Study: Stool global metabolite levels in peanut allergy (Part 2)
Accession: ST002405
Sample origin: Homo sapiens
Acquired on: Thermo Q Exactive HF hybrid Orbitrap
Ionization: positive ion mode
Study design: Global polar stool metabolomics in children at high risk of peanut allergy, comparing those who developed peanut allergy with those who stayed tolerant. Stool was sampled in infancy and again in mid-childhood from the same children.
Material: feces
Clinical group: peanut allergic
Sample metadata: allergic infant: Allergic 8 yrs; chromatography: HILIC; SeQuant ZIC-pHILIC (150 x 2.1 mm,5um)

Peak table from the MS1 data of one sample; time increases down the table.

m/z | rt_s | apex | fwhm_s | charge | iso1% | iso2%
339.155 | 426 | 3.9e5 | 12 | - | - | -
241.127 | 426 | 3.9e5 | 25 | - | - | -
312.153 | 426 | 3.1e5 | 8 | - | - | -
216.086 | 426 | 3.1e5 | 19 | - | - | -
260.112 | 426 | 3.1e5 | 33 | - | - | -
180.066 | 426 | 2.9e5 | 12 | - | - | -
245.185 | 426 | 2.5e5 | 13 | - | - | -
227.101 | 426 | 2.4e5 | 12 | - | - | -
243.133 | 426 | 2.3e5 | 13 | - | - | -
224.091 | 426 | 2.2e5 | 17 | - | - | -
273.143 | 426 | 1.9e5 | 11 | - | - | -
120.105 | 426 | 1.9e5 | 13 | - | - | -
179.082 | 426 | 1.9e5 | 4 | - | - | -
139.058 | 426 | 1.7e5 | 16 | - | - | -
327.154 | 426 | 1.6e5 | 16 | - | - | -
107.874 | 426 | 1.1e5 | 18 | - | - | -
187.108 | 428 | 5.0e5 | 34 | - | - | -
241.129 | 428 | 4.3e5 | 17 | - | - | -
132.066 | 428 | 4.1e5 | 11 | - | - | -
230.103 | 428 | 3.6e5 | 31 | - | - | -
258.153 | 428 | 3.3e5 | 15 | - | - | -
212.139 | 428 | 2.5e5 | 18 | - | - | -
276.144 | 428 | 2.3e5 | 14 | - | - | -
312.150 | 428 | 2.1e5 | 14 | - | - | -
277.174 | 428 | 2.1e5 | 16 | - | - | -
230.113 | 428 | 2.1e5 | 17 | - | - | -
227.103 | 428 | 2.0e5 | 10 | - | - | -
243.096 | 428 | 1.7e5 | 8 | - | - | -
90.092 | 428 | 1.6e5 | 24 | - | - | -
226.118 | 428 | 1.5e5 | 18 | - | - | -
191.103 | 428 | 1.5e5 | 6 | - | - | -
268.201 | 428 | 1.4e5 | 16 | - | - | -
198.113 | 428 | 1.4e5 | 12 | - | - | -
137.017 | 429 | 7.6e5 | 15 | - | - | -
295.065 | 429 | 6.4e5 | 16 | - | - | -
114.067 | 429 | 5.5e5 | 16 | - | - | -
146.118 | 429 | 3.9e5 | 6 | - | - | -
188.092 | 429 | 3.9e5 | 14 | - | - | -
263.109 | 429 | 3.8e5 | 21 | - | - | -
308.120 | 429 | 2.7e5 | 40 | - | - | -
201.123 | 429 | 2.3e5 | 16 | - | - | -
481.187 | 429 | 1.8e5 | 32 | - | - | -
256.083 | 429 | 1.6e5 | 7 | - | - | -
279.133 | 429 | 1.5e5 | 38 | - | - | -
222.079 | 429 | 1.4e5 | 20 | - | - | -
137.104 | 429 | 1.4e5 | 14 | - | - | -
318.183 | 429 | 1.4e5 | 24 | - | - | -
371.144 | 429 | 1.4e5 | 17 | - | - | -
232.130 | 429 | 1.1e5 | 15 | - | - | -
175.108 | 430 | 5.8e5 | 26 | - | - | -
273.085 | 430 | 4.4e5 | 12 | - | - | -
220.119 | 430 | 3.9e5 | 10 | - | - | -
266.125 | 430 | 3.9e5 | 39 | - | - | -
205.119 | 430 | 3.1e5 | 12 | - | - | -
168.095 | 430 | 3.1e5 | 7 | - | - | -
133.032 | 430 | 2.7e5 | 15 | - | - | -
260.114 | 430 | 2.6e5 | 30 | - | - | -
200.055 | 430 | 2.1e5 | 13 | - | - | -
259.130 | 430 | 2.0e5 | 28 | - | - | -
267.121 | 430 | 1.8e5 | 23 | - | - | -
210.113 | 430 | 1.7e5 | 46 | - | - | -
224.114 | 430 | 1.7e5 | 20 | - | - | -
264.146 | 430 | 1.6e5 | 19 | - | - | -
387.174 | 430 | 1.5e5 | 11 | - | - | -
226.119 | 430 | 1.3e5 | 14 | - | - | -
410.218 | 430 | 1.3e5 | 9 | - | - | -
101.060 | 430 | 1.3e5 | 20 | - | - | -
239.139 | 430 | 1.2e5 | 19 | - | - | -
200.128 | 430 | 1.1e5 | 18 | - | - | -
217.119 | 432 | 6.1e5 | 21 | - | - | -
262.166 | 432 | 5.0e5 | 26 | - | - | -
187.108 | 432 | 4.5e5 | 43 | - | - | -
273.083 | 432 | 3.8e5 | 12 | - | - | -
216.087 | 432 | 2.9e5 | 24 | - | - | -
340.160 | 432 | 2.8e5 | 23 | - | - | -
314.121 | 432 | 2.2e5 | 48 | - | - | -
339.157 | 432 | 1.8e5 | 5 | - | - | -
178.072 | 432 | 1.7e5 | 14 | - | - | -
199.108 | 432 | 1.6e5 | 21 | - | - | -
232.081 | 432 | 1.5e5 | 20 | - | - | -
256.140 | 432 | 1.5e5 | 17 | - | - | -
232.083 | 432 | 1.5e5 | 19 | - | - | -
231.135 | 432 | 1.4e5 | 18 | - | - | -
395.291 | 432 | 1.3e5 | 31 | - | - | -
196.059 | 432 | 1.2e5 | 26 | - | - | -
246.098 | 432 | 1.2e5 | 10 | - | - | -
178.087 | 432 | 1.2e5 | 5 | - | - | -
303.168 | 432 | 1.2e5 | 13 | - | - | -
142.086 | 432 | 1.2e5 | 16 | - | - | -
203.091 | 432 | 1.1e5 | 8 | - | - | -
266.122 | 433 | 3.4e5 | 39 | - | - | -
198.076 | 433 | 3.3e5 | 27 | - | - | -
196.108 | 433 | 3.0e5 | 12 | - | - | -
230.115 | 433 | 2.4e5 | 8 | - | - | -
273.108 | 433 | 2.3e5 | 11 | - | - | -
192.123 | 433 | 2.2e5 | 19 | - | - | -
146.118 | 433 | 2.1e5 | 6 | - | - | -
211.071 | 433 | 2.0e5 | 14 | - | - | -
212.140 | 433 | 2.0e5 | 8 | - | - | -
192.087 | 433 | 1.9e5 | 17 | - | - | -
185.121 | 433 | 1.9e5 | 11 | - | - | -
267.121 | 433 | 1.8e5 | 8 | - | - | -
277.117 | 433 | 1.7e5 | 19 | - | - | -
202.071 | 433 | 1.7e5 | 28 | - | - | -
253.120 | 433 | 1.7e5 | 12 | - | - | -
149.081 | 433 | 1.5e5 | 5 | - | - | -
74.061 | 433 | 1.4e5 | 6 | - | - | -
246.134 | 433 | 1.4e5 | 16 | - | - | -
278.123 | 433 | 1.1e5 | 29 | - | - | -
227.127 | 433 | 1.1e5 | 26 | - | - | -
204.088 | 434 | 1.9e5 | 21 | - | - | -
277.116 | 434 | 1.5e5 | 15 | - | - | -
233.151 | 434 | 1.2e5 | 13 | - | - | -
136.988 | 434 | 1.2e5 | 13 | - | - | -
224.093 | 434 | 1.2e5 | 10 | - | - | -
270.118 | 434 | 1.2e5 | 8 | - | - | -
98.061 | 434 | 1.1e5 | 17 | - | - | -
332.117 | 434 | 1.1e5 | 14 | - | - | -
245.112 | 436 | 3.9e5 | 20 | - | - | -
184.061 | 436 | 2.5e5 | 28 | - | - | -
146.981 | 436 | 2.1e5 | 17 | - | - | -
213.099 | 436 | 1.9e5 | 20 | - | - | -
204.124 | 436 | 1.9e5 | 12 | - | - | -
168.041 | 436 | 1.8e5 | 16 | - | - | -
276.145 | 436 | 1.4e5 | 14 | - | - | -
175.002 | 436 | 1.2e5 | 9 | - | - | -
164.092 | 437 | 6.7e5 | 18 | - | - | -
137.075 | 437 | 6.1e5 | 9 | - | - | -
155.045 | 437 | 5.5e5 | 16 | - | - | -
147.066 | 437 | 5.3e5 | 12 | - | - | -
148.061 | 437 | 2.4e5 | 19 | - | - | -
201.124 | 437 | 1.8e5 | 10 | - | - | -
157.061 | 437 | 1.6e5 | 8 | - | - | -
173.627 | 437 | 1.5e5 | 16 | - | - | -
216.124 | 437 | 1.3e5 | 10 | - | - | -
200.129 | 437 | 1.2e5 | 5 | - | - | -
233.149 | 437 | 1.2e5 | 17 | - | - | -
171.066 | 437 | 1.2e5 | 12 | - | - | -
132.066 | 438 | 2.2e5 | 5 | - | - | -
227.138 | 438 | 2.1e5 | 21 | - | - | -
184.061 | 438 | 1.9e5 | 14 | - | - | -
182.045 | 438 | 1.7e5 | 13 | - | - | -
138.019 | 438 | 1.5e5 | 14 | - | - | -
296.132 | 438 | 1.4e5 | 20 | - | - | -
272.125 | 438 | 1.3e5 | 5 | - | - | -
202.072 | 438 | 1.3e5 | 13 | - | - | -
170.585 | 438 | 1.1e5 | 16 | - | - | -
191.103 | 438 | 1.1e5 | 9 | - | - | -
184.097 | 439 | 5.9e5 | 20 | - | - | -
137.017 | 439 | 4.0e5 | 9 | - | - | -
186.112 | 439 | 3.2e5 | 28 | - | - | -
196.097 | 439 | 2.9e5 | 17 | - | - | -
194.081 | 439 | 2.3e5 | 13 | - | - | -
151.097 | 439 | 2.2e5 | 16 | - | - | -
227.140 | 439 | 1.7e5 | 25 | - | - | -
237.122 | 439 | 1.4e5 | 20 | - | - | -
238.156 | 439 | 1.3e5 | 17 | - | - | -
192.088 | 439 | 1.1e5 | 11 | - | - | -
86.061 | 441 | 3.5e5 | 13 | - | - | -
112.051 | 441 | 3.4e5 | 16 | - | - | -
174.022 | 441 | 2.1e5 | 21 | - | - | -
211.072 | 441 | 1.9e5 | 14 | - | - | -
192.124 | 441 | 1.2e5 | 10 | - | - | -
218.103 | 442 | 4.3e5 | 51 | - | - | -
210.135 | 442 | 2.9e5 | 15 | - | - | -
244.119 | 442 | 1.3e5 | 18 | - | - | -
129.055 | 442 | 1.2e5 | 10 | - | - | -
139.076 | 442 | 1.1e5 | 8 | - | - | -
159.009 | 442 | 1.1e5 | 15 | - | - | -
182.068 | 444 | 3.1e5 | 12 | - | - | -
210.133 | 444 | 3.0e5 | 13 | - | - | -
111.045 | 444 | 2.4e5 | 16 | - | - | -
100.076 | 444 | 2.2e5 | 27 | - | - | -
238.154 | 444 | 1.6e5 | 14 | - | - | -
162.059 | 444 | 1.5e5 | 18 | - | - | -
202.108 | 444 | 1.5e5 | 12 | - | - | -
282.121 | 444 | 1.3e5 | 13 | - | - | -
273.109 | 444 | 1.3e5 | 15 | - | - | -
287.125 | 444 | 1.1e5 | 8 | - | - | -
154.050 | 445 | 5.4e5 | 19 | - | - | -
217.154 | 445 | 5.0e5 | 9 | 1 | 21 | -
198.077 | 445 | 3.8e5 | 21 | - | - | -
194.082 | 445 | 3.2e5 | 20 | - | - | -
170.082 | 445 | 2.9e5 | 16 | - | - | -
257.148 | 445 | 2.1e5 | 21 | - | - | -
156.077 | 445 | 1.8e5 | 9 | - | - | -
208.119 | 445 | 1.6e5 | 24 | - | - | -
290.125 | 445 | 1.4e5 | 16 | - | - | -
234.098 | 445 | 1.3e5 | 30 | - | - | -
157.061 | 445 | 1.3e5 | 10 | - | - | -
129.055 | 445 | 1.3e5 | 5 | - | - | -
305.169 | 445 | 1.3e5 | 35 | - | - | -
257.151 | 446 | 2.5e5 | 18 | - | - | -
146.981 | 446 | 2.0e5 | 12 | - | - | -
139.098 | 446 | 1.9e5 | 16 | - | - | -
237.125 | 446 | 1.7e5 | 17 | - | - | -
258.098 | 446 | 1.3e5 | 14 | - | - | -
282.118 | 446 | 1.2e5 | 22 | - | - | -
214.092 | 446 | 1.2e5 | 25 | - | - | -
246.146 | 448 | 3.3e5 | 31 | - | - | -
142.050 | 448 | 1.8e5 | 19 | - | - | -
180.087 | 448 | 1.5e5 | 15 | - | - | -
298.130 | 448 | 1.4e5 | 10 | - | - | -
126.067 | 448 | 1.3e5 | 7 | - | - | -
156.077 | 448 | 1.3e5 | 9 | - | - | -
476.230 | 448 | 1.1e5 | 15 | - | - | -
217.155 | 449 | 7.2e5 | 18 | 1 | 15 | -
248.112 | 449 | 2.6e5 | 82 | - | - | -
238.127 | 449 | 2.5e5 | 34 | - | - | -
173.081 | 449 | 2.5e5 | 12 | - | - | -
212.103 | 449 | 1.6e5 | 7 | - | - | -
217.068 | 449 | 1.6e5 | 29 | - | - | -
311.137 | 449 | 1.6e5 | 11 | - | - | -
329.083 | 449 | 1.1e5 | 17 | - | - | -
322.151 | 449 | 1.1e5 | 21 | - | - | -
217.098 | 450 | 5.8e5 | 17 | - | - | -
246.144 | 450 | 3.4e5 | 35 | - | - | -
248.114 | 450 | 2.7e5 | 46 | - | - | -
417.233 | 450 | 1.6e5 | 10 | - | - | -
637.322 | 450 | 1.5e5 | 23 | - | - | -
312.110 | 450 | 1.5e5 | 14 | - | - | -
226.090 | 450 | 1.1e5 | 19 | - | - | -
268.120 | 452 | 6.2e5 | 13 | 1 | 22 | -
129.055 | 452 | 2.2e5 | 6 | - | - | -
221.091 | 452 | 1.7e5 | 16 | - | - | -
228.087 | 452 | 1.5e5 | 19 | - | - | -
268.123 | 453 | 6.1e5 | 13 | 1 | 23 | -
132.157 | 453 | 5.6e5 | 12 | - | - | -
138.030 | 453 | 4.5e5 | 6 | - | - | -
114.092 | 453 | 4.5e5 | 45 | - | - | -
222.134 | 453 | 1.8e5 | 9 | - | - | -
305.172 | 453 | 1.6e5 | 26 | - | - | -
221.093 | 453 | 1.5e5 | 20 | - | - | -
272.122 | 453 | 1.5e5 | 17 | - | - | -
144.081 | 453 | 1.3e5 | 7 | - | - | -
198.088 | 455 | 7.1e5 | 14 | - | - | -
263.198 | 455 | 7.1e5 | 14 | 1 | 26 | -
217.096 | 455 | 4.8e5 | 15 | - | - | -
300.154 | 455 | 4.3e5 | 18 | - | - | -
234.134 | 455 | 3.7e5 | 19 | - | - | -
217.156 | 455 | 3.3e5 | 6 | - | - | -
244.130 | 455 | 3.2e5 | 15 | - | - | -
275.198 | 455 | 2.8e5 | 13 | - | - | -
187.085 | 455 | 2.5e5 | 10 | - | - | -
86.111 | 455 | 2.1e5 | 13 | - | - | -
213.099 | 455 | 1.9e5 | 23 | - | - | -
311.133 | 455 | 1.9e5 | 23 | - | - | -
102.055 | 455 | 1.7e5 | 14 | - | - | -
213.087 | 455 | 1.6e5 | 29 | - | - | -
86.082 | 455 | 1.5e5 | 14 | - | - | -
331.196 | 455 | 1.2e5 | 9 | - | - | -
360.211 | 455 | 1.2e5 | 9 | - | - | -
173.129 | 456 | 7.1e5 | 14 | - | - | -
132.047 | 456 | 5.5e5 | 11 | - | - | -
132.084 | 456 | 4.3e5 | 11 | - | - | -
300.156 | 456 | 4.3e5 | 15 | - | - | -
131.770 | 456 | 3.8e5 | 9 | - | - | -
275.195 | 456 | 3.5e5 | 11 | - | - | -
138.116 | 456 | 3.3e5 | 18 | - | - | -
132.435 | 456 | 3.3e5 | 9 | - | - | -
215.104 | 456 | 3.1e5 | 18 | - | - | -
201.105 | 456 | 2.7e5 | 16 | - | - | -
262.120 | 456 | 2.4e5 | 11 | - | - | -
167.082 | 456 | 2.1e5 | 14 | - | - | -
324.130 | 456 | 2.0e5 | 24 | - | - | -
175.071 | 456 | 1.8e5 | 8 | - | - | -
223.072 | 456 | 1.8e5 | 8 | - | - | -
118.050 | 456 | 1.7e5 | 16 | - | - | -
263.195 | 458 | 7.6e5 | 13 | 1 | 24 | -
131.743 | 458 | 3.7e5 | 17 | - | - | -
326.179 | 458 | 2.4e5 | 13 | - | - | -
72.081 | 458 | 2.2e5 | 13 | - | - | -
230.114 | 459 | 7.7e5 | 15 | - | - | -
295.120 | 459 | 5.8e5 | 16 | - | - | -
272.111 | 459 | 4.0e5 | 13 | - | - | -
171.113 | 459 | 3.9e5 | 13 | - | - | -
213.088 | 459 | 3.1e5 | 17 | - | - | -
326.143 | 459 | 2.2e5 | 10 | - | - | -
159.066 | 459 | 2.2e5 | 8 | - | - | -
289.138 | 459 | 2.0e5 | 7 | - | - | -
132.157 | 461 | 6.8e5 | 18 | - | - | -
230.112 | 461 | 6.6e5 | 19 | - | - | -
226.106 | 461 | 6.2e5 | 20 | - | - | -
132.117 | 461 | 5.6e5 | 17 | - | - | -
212.114 | 461 | 5.6e5 | 22 | - | - | -
132.086 | 461 | 5.1e5 | 13 | - | - | -
92.111 | 461 | 4.2e5 | 17 | - | - | -
192.087 | 461 | 3.4e5 | 10 | - | - | -
239.114 | 461 | 3.0e5 | 11 | - | - | -
254.101 | 461 | 2.9e5 | 16 | - | - | -
139.018 | 461 | 2.3e5 | 43 | - | - | -
135.102 | 463 | 6.6e5 | 50 | - | - | -
370.209 | 463 | 5.0e5 | 13 | - | - | -
256.137 | 463 | 4.8e5 | 24 | - | - | -
261.093 | 463 | 4.8e5 | 19 | - | - | -
245.114 | 463 | 4.5e5 | 21 | - | - | -
208.060 | 463 | 4.2e5 | 14 | - | - | -
370.205 | 463 | 3.9e5 | 18 | - | - | -
215.101 | 463 | 3.5e5 | 10 | - | - | -
324.127 | 463 | 3.4e5 | 8 | - | - | -
326.182 | 463 | 3.3e5 | 14 | - | - | -
132.120 | 463 | 2.9e5 | 22 | - | - | -
267.097 | 463 | 2.7e5 | 14 | - | - | -
342.211 | 463 | 2.4e5 | 12 | - | - | -
132.161 | 463 | 1.9e5 | 17 | - | - | -
272.159 | 465 | 5.7e5 | 12 | - | - | -
220.117 | 465 | 5.6e5 | 18 | - | - | -
152.071 | 465 | 4.3e5 | 18 | - | - | -
148.043 | 465 | 4.2e5 | 12 | - | - | -
208.061 | 465 | 3.9e5 | 10 | - | - | -
141.110 | 465 | 3.2e5 | 17 | - | - | -
198.076 | 465 | 3.2e5 | 8 | - | - | -
294.154 | 465 | 3.2e5 | 17 | - | - | -
129.055 | 465 | 3.0e5 | 9 | - | - | -
141.169 | 465 | 2.7e5 | 11 | - | - | -
77.934 | 465 | 2.5e5 | 10 | - | - | -
141.028 | 465 | 2.1e5 | 15 | - | - | -
171.076 | 465 | 1.7e5 | 21 | - | - | -
267.134 | 465 | 1.6e5 | 15 | - | - | -
232.128 | 465 | 1.5e5 | 29 | - | - | -
292.140 | 465 | 1.5e5 | 14 | - | - | -
189.123 | 465 | 1.2e5 | 16 | - | - | -
107.868 | 465 | 1.2e5 | 18 | - | - | -
123.031 | 466 | 6.0e5 | 11 | - | - | -
256.139 | 466 | 5.5e5 | 16 | - | - | -
186.113 | 466 | 4.8e5 | 17 | - | - | -
281.123 | 466 | 4.3e5 | 9 | - | - | -
211.107 | 466 | 3.8e5 | 19 | - | - | -
219.135 | 466 | 3.8e5 | 8 | - | - | -
114.092 | 466 | 3.7e5 | 12 | - | - | -
163.080 | 466 | 3.6e5 | 21 | - | - | -
308.132 | 466 | 3.4e5 | 14 | - | - | -
247.092 | 466 | 1.3e5 | 15 | - | - | -
266.174 | 466 | 1.3e5 | 13 | - | - | -
68.037 | 466 | 1.2e5 | 11 | - | - | -
233.099 | 468 | 1.3e5 | 21 | - | - | -
107.870 | 468 | 1.3e5 | 14 | - | - | -
77.752 | 468 | 1.1e5 | 12 | - | - | -
123.080 | 470 | 5.7e5 | 14 | - | - | -
281.126 | 470 | 5.3e5 | 12 | - | - | -
142.099 | 470 | 5.3e5 | 14 | - | - | -
204.138 | 470 | 4.3e5 | 15 | - | - | -
211.118 | 470 | 4.3e5 | 13 | - | - | -
217.117 | 470 | 4.3e5 | 33 | - | - | -
261.096 | 470 | 3.9e5 | 26 | - | - | -
124.053 | 470 | 3.6e5 | 8 | - | - | -
170.081 | 470 | 3.6e5 | 6 | - | - | -
219.133 | 470 | 3.3e5 | 12 | - | - | -
272.114 | 470 | 3.1e5 | 6 | - | - | -
96.068 | 470 | 2.9e5 | 9 | - | - | -
140.545 | 470 | 2.7e5 | 11 | - | - | -
212.091 | 470 | 1.9e5 | 11 | - | - | -
77.819 | 470 | 1.5e5 | 18 | - | - | -
121.780 | 470 | 1.4e5 | 14 | - | - | -
96.222 | 470 | 1.2e5 | 9 | - | - | -
70.691 | 470 | 1.2e5 | 25 | - | - | -
140.699 | 471 | 5.8e5 | 8 | - | - | -
204.033 | 471 | 5.3e5 | 10 | - | - | -
365.154 | 471 | 3.7e5 | 14 | - | - | -
96.224 | 471 | 2.4e5 | 12 | - | - | -
82.053 | 471 | 2.2e5 | 11 | - | - | -
86.361 | 471 | 1.4e5 | 14 | - | - | -
77.941 | 471 | 1.4e5 | 17 | - | - | -
141.085 | 472 | 6.6e5 | 18 | - | - | -
227.071 | 472 | 6.3e5 | 16 | - | - | -
216.087 | 472 | 5.2e5 | 19 | - | - | -
123.081 | 472 | 3.6e5 | 12 | - | - | -
130.140 | 472 | 3.1e5 | 14 | - | - | -
130.072 | 472 | 2.9e5 | 15 | - | - | -
84.045 | 472 | 2.9e5 | 12 | - | - | -
269.087 | 472 | 1.4e5 | 23 | - | - | -
221.114 | 474 | 5.7e5 | 11 | - | - | -
216.086 | 474 | 5.3e5 | 22 | - | - | -
236.185 | 474 | 5.0e5 | 99 | - | - | -
429.150 | 474 | 4.6e5 | 10 | - | - | -
277.175 | 474 | 2.9e5 | 15 | - | - | -
142.086 | 474 | 2.7e5 | 10 | - | - | -
220.118 | 475 | 7.5e5 | 12 | - | - | -
112.051 | 475 | 4.2e5 | 7 | - | - | -
258.205 | 475 | 4.0e5 | 25 | - | - | -
206.103 | 475 | 3.9e5 | 12 | - | - | -
131.083 | 475 | 3.2e5 | 16 | - | - | -
254.101 | 475 | 3.2e5 | 7 | - | - | -
203.139 | 475 | 3.1e5 | 11 | - | - | -
253.130 | 475 | 3.0e5 | 7 | - | - | -
142.050 | 475 | 2.9e5 | 7 | - | - | -
250.129 | 475 | 2.6e5 | 8 | - | - | -
77.938 | 475 | 2.5e5 | 9 | - | - | -
180.087 | 475 | 2.5e5 | 6 | - | - | -
379.293 | 475 | 2.5e5 | 19 | - | - | -
261.144 | 475 | 2.3e5 | 16 | - | - | -
96.064 | 475 | 1.3e5 | 14 | - | - | -
243.135 | 475 | 1.2e5 | 6 | - | - | -
245.149 | 475 | 1.2e5 | 13 | - | - | -
213.098 | 475 | 1.2e5 | 10 | - | - | -
429.146 | 477 | 6.9e5 | 11 | - | - | -
280.140 | 477 | 6.8e5 | 22 | - | - | -
158.081 | 477 | 6.2e5 | 14 | - | - | -
211.109 | 477 | 5.6e5 | 12 | - | - | -
144.066 | 477 | 4.9e5 | 14 | - | - | -
